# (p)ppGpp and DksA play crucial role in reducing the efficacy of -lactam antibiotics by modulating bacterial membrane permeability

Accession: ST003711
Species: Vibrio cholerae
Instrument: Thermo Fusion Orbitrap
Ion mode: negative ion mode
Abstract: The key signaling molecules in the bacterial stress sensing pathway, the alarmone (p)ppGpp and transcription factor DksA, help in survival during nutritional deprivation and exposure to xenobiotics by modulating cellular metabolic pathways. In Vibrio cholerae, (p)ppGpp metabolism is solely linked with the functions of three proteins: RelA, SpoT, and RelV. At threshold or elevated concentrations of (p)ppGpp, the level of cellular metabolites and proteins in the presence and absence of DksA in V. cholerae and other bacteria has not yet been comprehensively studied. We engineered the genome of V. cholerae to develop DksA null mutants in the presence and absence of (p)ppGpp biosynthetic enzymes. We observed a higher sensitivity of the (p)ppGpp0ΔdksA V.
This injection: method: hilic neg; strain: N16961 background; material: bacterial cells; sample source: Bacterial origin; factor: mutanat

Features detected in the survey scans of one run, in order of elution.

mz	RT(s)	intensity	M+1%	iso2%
165.0686	278	5.5e3	-	-
130.0688	278	5.2e3	-	-
468.1372	278	4.8e3	-	-
217.1194	280	2.2e4	-	-
302.0069	280	1.6e4	-	-
202.0723	280	1.5e4	-	-
257.0565	280	1.4e4	-	-
282.1420	280	1.2e4	-	-
133.0153	280	1.2e4	-	-
342.0402	280	1.2e4	-	-
394.9943	280	8.5e3	-	-
130.1053	280	7.8e3	-	-
282.0413	280	7.1e3	-	-
83.0500	280	5.5e3	-	-
438.0202	280	5.4e3	-	-
324.0940	280	5.1e3	-	-
283.0689	281	3.3e4	-	-
340.0431	281	3.2e4	-	-
288.1565	281	3.0e4	-	-
351.1775	281	2.9e4	-	-
450.0074	281	1.6e4	-	-
686.1420	281	9.7e3	-	-
359.0177	281	9.6e3	-	-
198.0748	281	9.2e3	-	-
896.8834	281	6.8e3	-	-
419.0128	281	5.6e3	-	-
228.0644	283	4.9e4	-	-
451.1351	283	1.8e4	-	-
212.0905	283	1.1e4	-	-
263.0887	283	9.5e3	-	-
324.1332	283	8.1e3	-	-
613.0839	283	7.3e3	-	-
378.0811	283	7.2e3	-	-
413.1793	285	2.0e4	-	-
131.0842	285	1.1e4	-	-
752.9949	285	8.1e3	-	-
750.9971	285	7.8e3	-	-
203.0890	285	7.4e3	-	-
310.1509	285	6.6e3	-	-
525.0678	285	5.6e3	-	-
200.1737	285	5.4e3	-	-
338.1095	287	3.4e4	-	-
464.0229	287	2.0e4	-	-
400.1111	287	1.3e4	-	-
678.0858	287	1.1e4	-	-
478.0385	287	1.0e4	-	-
160.0614	289	1.8e4	-	-
143.0349	289	1.5e4	-	-
382.0597	289	1.4e4	-	-
687.0937	289	1.2e4	-	-
539.1514	289	9.5e3	-	-
462.1480	289	8.7e3	-	-
433.9443	289	8.0e3	-	-
448.0491	289	8.0e3	-	-
140.0352	289	7.3e3	-	-
190.9519	289	6.4e3	-	-
393.2780	289	5.4e3	-	-
677.0647	290	3.3e4	25	39
381.0649	290	2.5e4	-	-
713.0418	290	2.2e4	25	80
239.0666	290	2.1e4	-	-
701.1094	290	1.2e4	-	-
788.9716	290	1.1e4	-	-
661.0910	290	9.0e3	-	-
922.2009	290	8.9e3	-	-
509.9840	290	8.0e3	-	-
180.0594	290	7.1e3	-	-
241.0637	290	7.0e3	-	-
474.0253	290	6.4e3	-	-
537.9557	290	6.3e3	-	-
714.5084	290	4.8e3	-	-
429.9497	292	3.9e4	-	-
436.0514	292	3.6e4	-	-
611.1818	292	2.4e4	-	-
357.0204	292	2.2e4	-	-
282.0260	292	1.4e4	-	-
295.0672	292	1.3e4	-	-
587.1584	292	1.1e4	-	-
451.9496	292	1.0e4	-	-
659.1118	292	9.6e3	-	-
263.1112	292	9.3e3	-	-
697.0674	292	8.0e3	-	-
547.9582	292	7.6e3	-	-
733.0443	292	6.8e3	-	-
117.0077	292	6.3e3	-	-
256.0100	292	5.3e3	-	-
127.0399	292	5.0e3	-	-
101.0606	294	5.1e4	-	-
364.0877	294	3.2e4	18	-
413.9758	294	1.5e4	-	-
133.0154	294	1.5e4	-	-
623.1350	294	1.0e4	-	-
681.1872	294	9.6e3	-	-
198.9651	294	8.7e3	-	-
113.0606	294	5.7e3	-	-
599.8154	294	5.4e3	-	-
85.0041	294	4.6e3	-	-
639.1090	296	5.3e4	24	37
625.1975	296	2.9e4	-	-
328.0900	296	2.8e4	-	-
